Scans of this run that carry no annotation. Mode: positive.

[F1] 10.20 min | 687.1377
81.0302 3
87.0444 2
99.0798 3
117.0907 4
175.1329 3
186.1273 2
233.1757 2
247.8306 3
267.1773 3
305.8697 2
325.2188 3
389.2535 3
409.2666 3
438.2908 2
496.3311 3
621.4100 2
679.4696 4
684.4738 2
684.8147 2
685.1476 8
685.4366 12
687.1378 100

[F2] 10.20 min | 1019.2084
87.0449 3
117.0881 2
563.3762 3
679.4559 3
737.5018 2
795.5411 3
853.5950 3
911.6301 4
990.1840 3
994.6683 2
995.1701 3
995.6912 2
1015.2105 6
1015.5283 2
1015.7170 7
1016.1392 2
1016.2289 12
1016.7260 14
1017.2340 11
1017.5492 3
1017.6932 41
1019.2100 100

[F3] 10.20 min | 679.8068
81.0310 4
99.0811 4
117.0913 7
175.1319 4
247.8248 4
267.1779 4
337.1040 47
338.1104 8
365.1360 100
366.1384 16
380.2485 3
389.2527 3
409.2675 3
447.2957 4
467.3076 3
505.3308 5
621.4161 3
676.4448 3
676.7853 12
677.1281 13
677.4048 13
677.4607 11

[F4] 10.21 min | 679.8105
87.0443 3
99.0812 5
117.0896 7
175.1348 4
233.1762 5
247.8304 4
248.1661 4
337.1035 54
338.1073 11
365.1357 100
366.1412 25
389.2538 4
409.2700 4
438.2938 6
447.2959 7
505.3297 3
563.3701 3
676.7918 10
677.1232 22
677.4146 19
677.4573 16
677.7888 4

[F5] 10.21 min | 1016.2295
87.0457 21
117.0897 10
505.3333 20
563.3859 8
679.4604 27
680.4669 9
737.5029 17
795.5504 22
796.5443 11
853.5898 13
854.5901 13
911.6299 15
912.6385 8
970.6620 11
994.6780 12
995.1832 22
995.6865 14
996.1838 10
1012.6969 9
1013.7520 12
1014.2352 13
1016.2340 100

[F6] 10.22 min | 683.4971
87.0446 38
99.0800 41
117.0899 52
175.1345 48
244.1663 48
247.8295 44
267.1794 56
305.8766 33
337.1048 65
338.1056 35
365.1384 97
366.1402 81
380.2491 43
389.2523 73
438.7925 42
447.2975 45
467.3151 35
505.3323 76
525.3504 37
563.3728 57
679.4702 100
680.4682 42

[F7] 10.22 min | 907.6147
87.0430 8
99.0818 6
101.0949 13
157.1218 22
175.1324 7
264.1796 7
337.1025 8
365.1467 6
561.3937 6
575.3613 7
849.7133 6
884.6181 16
885.1227 15
902.6254 6
903.1354 20
903.6267 15
904.1278 12
904.6353 8
905.1287 16
905.6494 48
905.8177 6
907.6174 100

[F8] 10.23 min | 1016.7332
87.0450 24
99.0803 7
175.1323 7
233.1761 11
331.2081 10
389.2485 10
447.2975 10
563.3749 10
621.4072 12
679.4615 12
737.5040 9
738.5063 10
795.5397 8
853.5831 18
995.1711 11
995.6849 11
1012.7285 7
1013.2309 9
1013.7502 12
1014.2493 17
1015.2101 54
1016.7361 100

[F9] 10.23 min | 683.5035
87.0437 32
115.0763 31
117.0909 54
157.1197 30
175.1305 45
186.1252 35
233.1758 46
244.1657 41
247.8293 55
267.1739 40
337.1030 31
365.1364 57
366.1382 100
389.2511 38
409.2702 41
438.2883 37
447.2942 46
505.3352 57
554.3685 33
563.3775 48
621.4231 42
679.4644 68

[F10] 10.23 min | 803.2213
87.0424 7
99.0787 6
117.0912 5
175.1391 6
233.1764 6
313.1981 5
337.1100 5
467.2994 5
496.3343 8
525.3534 8
554.8807 5
561.3687 6
687.1388 6
707.4532 6
783.8827 5
795.5368 9
799.2312 6
800.5522 22
800.8848 23
801.2235 25
801.5648 23
803.2216 100

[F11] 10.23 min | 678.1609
87.0435 3
99.0808 4
117.0924 8
175.1321 5
186.1255 7
215.1490 4
247.8286 10
267.1747 4
287.1949 4
337.1039 44
338.1080 12
365.1369 100
366.1385 17
380.2480 7
389.2521 8
438.2914 4
438.7873 3
447.2899 5
467.3078 5
496.3260 4
505.3331 5
563.3806 4

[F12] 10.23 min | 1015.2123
87.0430 31
99.0792 26
117.0901 18
175.1362 19
203.1268 14
244.1664 14
389.2543 20
447.2852 20
563.3656 29
621.4167 25
679.4638 34
680.4611 17
737.5003 42
795.5446 27
796.5477 27
853.5845 25
911.6553 23
994.6788 18
995.1932 22
1012.7400 25
1013.2349 14
1015.2029 100

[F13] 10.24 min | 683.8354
81.0305 46
87.0437 49
117.0902 99
157.1224 57
175.1325 58
233.1745 46
247.8291 70
267.1800 52
305.8709 61
366.1396 81
380.2458 54
389.2544 64
409.2724 50
438.2861 60
447.2935 94
467.3129 57
496.3310 50
505.3353 68
563.3799 67
621.4154 80
679.4659 100
680.4651 65

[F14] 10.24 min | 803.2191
87.0426 7
99.0787 5
117.0894 7
175.1327 4
203.1309 4
215.1474 4
438.2963 4
524.3511 5
583.9030 5
686.8024 5
783.8757 6
795.5705 4
799.6086 5
800.2412 4
800.5470 13
800.7615 5
800.8889 15
801.2411 20
801.3294 6
801.5641 18
801.6440 5
803.2195 100

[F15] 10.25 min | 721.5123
99.0789 3
258.1644 3
337.1000 2
383.1494 2
417.2697 2
439.2007 4
441.2065 3
495.2773 11
496.2571 3
547.0480 3
551.3305 8
663.4429 6
667.4766 2
675.4902 4
685.4377 100
685.7784 3
686.4340 8
717.5559 3
719.4714 4
719.5051 5
719.9877 7
721.5072 11

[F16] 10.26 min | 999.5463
337.1033 100
338.1061 18
339.1091 4
685.4318 18
686.4352 8
687.4489 2
996.0182 1
996.1771 2
999.5377 3

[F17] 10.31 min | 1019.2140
81.0319 1
99.0797 2
389.2532 1
447.2969 1
505.3324 2
563.3856 2
621.4248 2
679.4616 2
737.4978 3
795.5528 2
796.5461 1
853.5826 2
911.6301 1
969.6719 2
994.6692 1
1015.2065 2
1015.7100 3
1016.2280 10
1016.7323 12
1017.2368 7
1017.6876 15
1019.2104 100

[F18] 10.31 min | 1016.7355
87.0442 18
117.0919 23
175.1329 14
389.2529 16
447.2957 14
505.3333 22
506.3340 14
563.3818 16
564.3853 13
621.4210 37
622.4222 12
679.4620 28
737.4988 32
738.5095 17
795.5501 32
853.5884 21
854.5945 13
911.6208 24
913.6360 12
969.6724 17
1015.2104 24
1016.7343 100

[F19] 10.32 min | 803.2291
87.0444 6
101.0978 4
117.0896 7
175.1329 7
233.1737 5
363.9147 4
409.2754 6
438.2857 5
447.2907 4
467.3115 5
496.3306 7
505.3432 5
525.3471 4
554.3670 5
554.8774 3
687.4830 5
737.5118 5
800.5535 8
800.8865 5
801.2371 14
801.5660 26
803.2226 100

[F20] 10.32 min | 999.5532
291.2171 2
337.1048 100
338.1082 15
339.1093 4
685.4388 20
686.4399 10
687.4519 2
996.6918 2
999.5513 2

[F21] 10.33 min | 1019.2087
87.0443 1
99.0785 1
117.0920 1
175.1340 1
505.3335 1
563.3778 1
621.4186 2
679.4594 2
737.5031 2
738.5044 1
795.5443 2
796.5493 1
853.5834 2
911.6300 1
969.6680 1
1015.2114 2
1015.7080 3
1016.2278 12
1016.7330 13
1017.2417 8
1017.6813 10
1019.2103 100

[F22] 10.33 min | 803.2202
87.0438 6
99.0778 6
115.0749 3
233.1753 3
325.2216 3
438.2892 4
447.2934 4
496.3293 6
525.3516 3
583.3942 5
612.3774 4
621.4347 4
670.9565 3
737.5040 4
795.5562 3
800.2310 3
800.5663 5
800.8942 4
801.1720 3
801.2340 8
801.5699 18
803.2203 100

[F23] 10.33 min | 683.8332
87.0433 51
99.0812 51
117.0915 88
175.1342 45
247.8302 47
267.1763 52
305.8717 53
325.2193 85
380.2456 55
389.2545 64
409.2686 56
438.2890 62
447.2913 85
467.3065 62
496.3343 60
505.3330 86
563.3770 64
621.4219 81
663.4550 69
664.4508 44
679.4597 100
680.4581 54

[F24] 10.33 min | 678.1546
117.0903 16
247.8289 14
267.1775 11
337.1050 46
338.1075 10
365.1360 100
366.1411 16
383.1371 13
389.2483 12
409.2694 15
438.2845 14
439.2005 15
447.2951 10
467.3115 10
495.2661 15
496.3311 10
505.3359 11
551.3278 15
607.3896 10
621.4199 12
663.4536 37
664.4568 10

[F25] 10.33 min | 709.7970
101.0699 3
101.0945 3
226.9581 3
337.0964 4
365.1349 100
366.1394 21
626.7220 3
686.8060 48
686.9153 3
687.1387 73
687.3835 3
687.4715 46
687.8053 24
688.1369 10
705.8123 3
706.1413 15
706.4838 23
706.5682 3
706.8090 13
707.1512 5
707.4382 8
707.4803 7

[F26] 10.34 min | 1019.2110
87.0438 1
99.0815 1
447.2932 1
505.3326 2
563.3681 1
621.4175 1
622.4142 1
679.4681 1
680.4620 1
737.5015 2
738.5077 1
795.5407 3
853.5817 1
854.5878 1
911.6255 1
1015.2048 1
1015.7047 2
1016.2319 12
1016.7354 11
1017.2369 7
1017.6887 8
1019.2122 100

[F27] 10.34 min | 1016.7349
81.0283 13
87.0429 18
99.0789 13
117.0903 17
175.1309 17
233.1744 19
389.2526 15
447.2935 14
505.3364 18
563.3848 25
621.4198 26
679.4587 49
680.4665 15
737.5065 36
738.5017 21
795.5424 35
853.5820 37
911.6324 32
969.6838 20
994.6710 14
1015.2062 15
1016.7307 100

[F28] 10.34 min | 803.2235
87.0443 4
117.0891 3
157.1208 3
175.1323 5
247.8288 3
409.2691 3
438.2838 7
445.2807 3
447.2946 3
467.3070 3
496.3270 3
554.3732 3
583.3936 3
583.8986 4
621.4293 4
795.5541 4
795.8995 3
800.5558 4
800.8911 7
801.2342 15
801.5716 14
803.2215 100

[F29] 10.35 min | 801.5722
87.0439 31
99.0802 29
117.0929 29
157.1220 27
233.1752 30
273.1918 18
351.2238 19
447.3013 18
467.3108 28
496.3258 19
525.8472 20
563.3852 22
621.4244 21
641.9352 21
679.4609 31
737.4894 22
795.5353 32
795.9069 18
796.2308 18
796.5439 21
799.5674 18
801.5659 100

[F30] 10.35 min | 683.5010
117.0912 68
175.1322 35
186.1241 49
247.8318 42
273.1880 33
305.8730 35
325.2153 44
366.1398 47
380.2472 46
389.2521 60
409.2669 45
438.2878 59
438.7950 34
447.2947 79
467.3074 48
496.3293 40
505.3353 60
525.3516 39
563.3780 55
621.4139 52
663.4551 45
679.4636 100

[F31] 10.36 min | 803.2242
87.0456 3
99.0794 5
117.0896 3
157.1198 3
186.1226 2
215.1432 2
305.8743 3
390.2519 2
467.3148 5
496.3354 2
525.3489 2
563.3784 2
686.7989 2
737.4989 3
795.5507 7
795.8871 3
800.2528 3
800.5515 5
800.8927 6
801.2327 18
801.5703 26
803.2238 100

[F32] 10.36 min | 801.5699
87.0430 21
175.1328 29
267.1881 19
363.9117 19
380.2464 19
389.2469 20
409.2606 19
409.7659 25
438.2870 21
467.3113 28
496.8397 18
525.3601 19
554.8808 17
583.3927 17
641.9365 19
679.4778 23
687.1370 24
737.5103 31
795.5443 33
796.5536 18
798.8987 26
801.5706 100

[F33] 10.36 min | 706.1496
87.0434 4
117.0902 4
186.1216 4
215.1529 3
305.8807 3
337.1014 4
365.1352 100
366.1396 14
367.1408 3
396.9350 3
401.9481 3
437.7906 3
679.4558 3
686.8056 17
687.1398 30
687.4744 25
687.8030 7
703.8260 5
704.1694 6
704.4783 12
704.5854 3
706.1486 36

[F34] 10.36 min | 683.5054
117.0898 92
175.1316 52
215.1472 58
247.8310 45
267.1766 40
325.2201 69
365.1393 42
366.1443 54
380.2454 46
389.2536 91
409.2677 92
438.2912 64
447.2943 91
467.3067 65
467.8115 52
505.3373 63
525.3539 40
563.3764 58
621.4211 67
663.4498 62
679.4633 100
680.4691 41

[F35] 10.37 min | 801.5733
99.0778 13
117.0911 27
175.1332 15
383.2565 9
409.2744 11
438.2828 16
447.2945 18
467.3057 11
496.3353 12
496.8302 13
554.8815 11
583.3965 11
641.4280 11
670.4613 9
679.4606 18
680.4630 9
687.1428 10
737.5082 14
795.5460 14
795.8976 19
799.5856 16
801.5698 100

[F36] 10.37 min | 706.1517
87.0440 6
101.0722 3
115.0769 4
117.0883 3
186.1230 4
233.1726 4
243.1565 4
365.1349 100
366.1404 19
447.2986 5
612.4161 4
621.4160 5
679.4702 3
686.8072 30
687.1409 49
687.4687 20
687.8115 7
699.5068 4
703.8159 5
704.1607 10
704.4932 5
706.1493 65

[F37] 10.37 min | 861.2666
87.0437 7
467.3042 10
496.3313 7
525.8555 5
554.3599 5
583.3906 6
613.4225 7
641.4339 6
679.4612 7
795.5427 6
802.8976 15
803.2178 11
803.5531 12
853.6225 5
856.0587 7
857.6707 16
858.6223 10
858.6880 6
859.2711 16
859.6083 24
859.7106 8
861.2650 100

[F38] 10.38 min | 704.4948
117.0913 4
157.1261 5
175.1344 5
185.1269 4
197.1170 4
273.1862 6
295.8613 3
365.1378 100
366.1378 26
409.7774 4
438.3016 4
445.2763 4
495.3174 5
563.3809 4
686.7952 11
687.1379 16
687.4715 6
690.2871 4
701.4611 4
701.5095 6
702.0265 3
702.5031 7

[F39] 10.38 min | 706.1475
101.0971 3
115.0777 3
117.0919 5
186.1250 3
215.1559 3
267.1778 3
337.0983 4
365.1350 100
366.1404 18
467.3029 4
679.4612 3
686.8061 21
687.1431 30
687.4760 17
687.8080 11
702.4678 3
703.4342 3
703.5059 4
703.8067 9
704.1671 6
704.5026 9
706.1458 65

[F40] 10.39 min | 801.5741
101.0950 21
117.0897 49
157.1213 34
247.8311 20
325.2183 23
380.2466 22
389.2513 25
447.2901 22
467.3042 22
496.3330 38
554.3776 45
554.8691 31
612.4147 28
641.4390 27
641.9320 23
679.4446 24
737.5101 34
795.5486 57
796.2147 25
796.5492 25
799.5745 20
801.5639 100

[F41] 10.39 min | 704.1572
81.0291 5
87.0446 4
101.0961 6
186.1192 5
233.1785 6
286.8627 4
365.1366 100
366.1359 17
371.2432 4
380.2526 5
452.2836 4
461.0052 4
467.8126 4
503.3214 4
677.4551 4
686.8038 7
687.1342 14
687.4617 5
700.4816 9
700.7965 4
702.1531 9
704.1609 7

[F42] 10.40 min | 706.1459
81.0300 3
117.0899 7
157.1012 3
186.1256 4
233.1761 5
267.1770 5
295.8567 4
313.1948 5
325.2133 4
363.9141 4
365.1347 76
366.1377 17
447.2958 4
686.8011 32
687.1329 27
687.4695 20
687.8071 5
703.5245 3
703.8203 13
704.1455 9
704.4890 9
706.1494 100

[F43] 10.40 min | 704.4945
81.0305 4
87.0437 10
115.0731 4
117.0889 4
175.1339 4
244.1684 5
248.1637 4
273.1952 5
365.0759 9
365.1347 100
366.1388 19
408.7660 4
409.2800 4
447.2980 6
468.3021 4
603.3952 5
686.7985 13
687.1380 7
687.4731 6
701.4719 6
702.1421 4
704.4880 7

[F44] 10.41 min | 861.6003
438.2862 9
438.7799 9
496.3270 8
525.3600 14
612.4056 8
612.9031 8
795.5410 9
802.8943 18
803.2192 22
803.5616 16
803.8771 9
841.5696 9
857.5942 10
857.6716 31
858.6777 18
858.9375 13
859.2815 25
859.6096 37
859.6819 11
859.7302 10
859.9490 28
861.5928 100

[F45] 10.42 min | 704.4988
81.0314 6
87.0433 19
115.0793 6
117.0903 7
175.1310 8
186.1219 10
271.1526 6
273.1865 7
344.9190 6
365.1358 100
366.1354 8
409.2676 8
437.2776 5
438.2864 8
447.2907 7
563.3799 9
686.8080 21
687.1346 14
687.4644 14
702.1615 6
702.4926 5
704.4954 17

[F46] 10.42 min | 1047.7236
87.0455 4
186.1243 9
203.1305 4
212.1414 3
760.1251 3
853.6000 3
881.5879 4
960.6253 3
969.6792 5
1018.7258 11
1019.2043 7
1019.7102 4
1019.7466 4
1021.5273 3
1023.6922 4
1024.2042 7
1043.1572 3
1044.2328 8
1044.7190 16
1045.2324 15
1045.7477 14
1047.7249 100

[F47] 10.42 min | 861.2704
115.0762 4
371.2364 5
390.2557 5
438.7898 6
467.3128 5
525.3452 4
525.8476 6
554.8801 5
583.3931 5
612.4265 5
679.4552 5
802.8867 13
803.2237 10
803.5543 10
803.8876 6
804.2235 8
857.6712 24
858.6679 13
859.2740 16
859.6122 25
859.6918 7
861.2655 100

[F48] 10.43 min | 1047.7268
87.0445 7
99.0799 4
234.9723 3
313.2101 3
387.2539 3
621.4102 5
737.4987 3
795.5367 3
853.6011 5
854.6011 3
969.6696 3
1018.7103 10
1019.2217 6
1019.7219 7
1023.6940 4
1025.2057 3
1043.7180 3
1044.2430 8
1044.7294 19
1045.2412 15
1045.7423 16
1047.7207 100

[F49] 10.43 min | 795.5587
117.0898 15
175.1339 19
255.1646 15
291.2230 16
305.8751 13
371.2427 18
409.2711 32
422.3001 15
438.2947 13
447.2954 32
467.8279 14
496.3175 18
496.8320 15
505.3373 18
525.3510 18
621.4188 23
641.4277 17
706.4799 13
737.5070 16
792.0309 19
792.8765 14
793.5037 100

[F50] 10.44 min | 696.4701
81.0309 34
87.0437 31
101.0958 13
117.0910 29
175.1318 27
186.1215 23
226.9490 16
257.1635 17
286.8589 15
302.2172 13
337.1093 13
495.3243 15
559.5182 44
560.5226 27
621.4158 13
681.1390 15
693.4737 19
693.9821 19
694.4786 26
694.7525 16
694.8308 15
696.4679 100

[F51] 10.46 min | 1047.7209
87.0427 4
117.0873 2
203.1280 3
229.1431 3
429.2833 3
505.3332 2
622.4246 2
737.5089 3
853.5812 3
911.6167 2
912.6281 4
970.6770 2
1018.7119 2
1019.6913 3
1023.6993 3
1024.1813 3
1024.7455 2
1044.2321 11
1044.7301 14
1045.2413 14
1045.7469 14
1047.7184 100

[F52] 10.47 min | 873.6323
87.0500 4
158.9610 3
168.0771 3
316.2060 3
337.1068 8
533.2531 5
559.5164 100
559.7416 4
560.5162 40
561.5232 16
563.4058 4
593.2604 5
594.2760 3
685.4409 3
785.9940 2
816.7759 3
838.5514 3
845.0561 3
870.6109 6
871.5120 3
871.5677 10
871.6042 7

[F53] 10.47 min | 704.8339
81.0306 15
87.0445 23
99.0819 12
117.0905 14
157.1027 13
157.1209 13
175.1302 15
215.1447 18
233.1716 14
244.1673 12
247.8308 16
365.1342 100
366.1381 29
389.2529 10
467.3092 11
496.3286 16
505.3340 11
563.3766 12
621.4139 11
679.4565 17
702.5084 10
704.8316 45

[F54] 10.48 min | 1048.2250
87.0438 9
117.0930 4
563.3713 3
622.4160 2
679.4612 4
738.5044 4
793.5292 2
853.5958 4
1019.2244 3
1019.7080 3
1023.7095 3
1024.1948 3
1024.7134 2
1044.2284 7
1044.7314 9
1045.0746 2
1045.2441 19
1045.7610 11
1046.2611 8
1046.5726 4
1046.7063 73
1048.2303 100

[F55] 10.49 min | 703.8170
81.0303 44
87.0441 67
99.0816 29
101.0973 25
117.0901 47
157.1203 26
233.1729 30
267.1756 35
273.1858 30
305.8736 26
365.1353 100
380.2474 28
389.2515 27
409.2705 25
447.2945 51
467.3041 38
496.3309 41
525.8463 27
554.3721 28
563.3836 42
621.4182 31
679.4675 51

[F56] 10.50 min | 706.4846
81.0302 2
99.0822 2
117.0906 4
175.1329 3
233.1761 2
247.8288 2
267.1765 2
286.8584 2
305.8699 2
365.1368 11
366.1423 2
389.2532 2
447.2946 2
467.3057 3
621.4254 2
679.4611 2
699.1570 2
703.8120 3
704.1509 4
704.4949 8
704.8340 9
706.4854 100

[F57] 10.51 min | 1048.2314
87.0414 4
313.1967 2
447.2896 2
503.3231 2
563.3723 2
679.4592 2
737.4951 2
795.5347 2
853.5860 4
911.6236 2
1018.6933 2
1024.1941 2
1024.7068 3
1044.2242 7
1044.7310 8
1045.2463 15
1045.6057 1
1045.7545 11
1046.2533 8
1046.6196 2
1046.7065 38
1048.2286 100

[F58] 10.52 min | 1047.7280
87.0434 4
157.1233 2
563.3724 2
621.4251 4
679.4645 2
737.5031 3
793.5216 2
795.5403 2
853.5858 2
854.5961 1
911.6175 2
969.6631 2
1023.7032 2
1024.2035 2
1025.2020 1
1027.7161 1
1044.2285 7
1044.7135 6
1045.2505 12
1045.7507 15
1045.8212 2
1047.7267 100

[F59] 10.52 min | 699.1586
87.0449 78
117.0913 85
157.1193 61
175.1333 100
186.1226 64
233.1706 49
248.1640 59
273.1877 47
371.2390 60
389.2520 83
409.2684 50
438.2906 65
447.2979 58
467.3094 51
496.8288 50
505.3343 63
525.3522 68
563.3777 48
621.4192 50
679.4564 76
696.1289 52
696.4654 99

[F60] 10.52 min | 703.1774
87.0442 35
99.0803 43
101.0959 34
117.0919 62
157.1220 38
233.1716 32
247.8280 48
267.1776 38
325.2209 46
331.2098 37
365.1357 100
389.2515 39
409.2679 41
438.2891 45
447.2941 48
467.3071 47
496.3269 31
505.3343 40
563.3773 47
621.4219 32
679.4597 34
699.4774 37

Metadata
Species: Homo sapiens
Acquired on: maXis
Preparation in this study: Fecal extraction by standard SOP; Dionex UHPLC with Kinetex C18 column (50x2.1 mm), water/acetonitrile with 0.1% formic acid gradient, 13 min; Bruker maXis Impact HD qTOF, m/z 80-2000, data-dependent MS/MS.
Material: feces
Title: Danone fermentation study
Keywords: fecal, fermentation, fermented foods
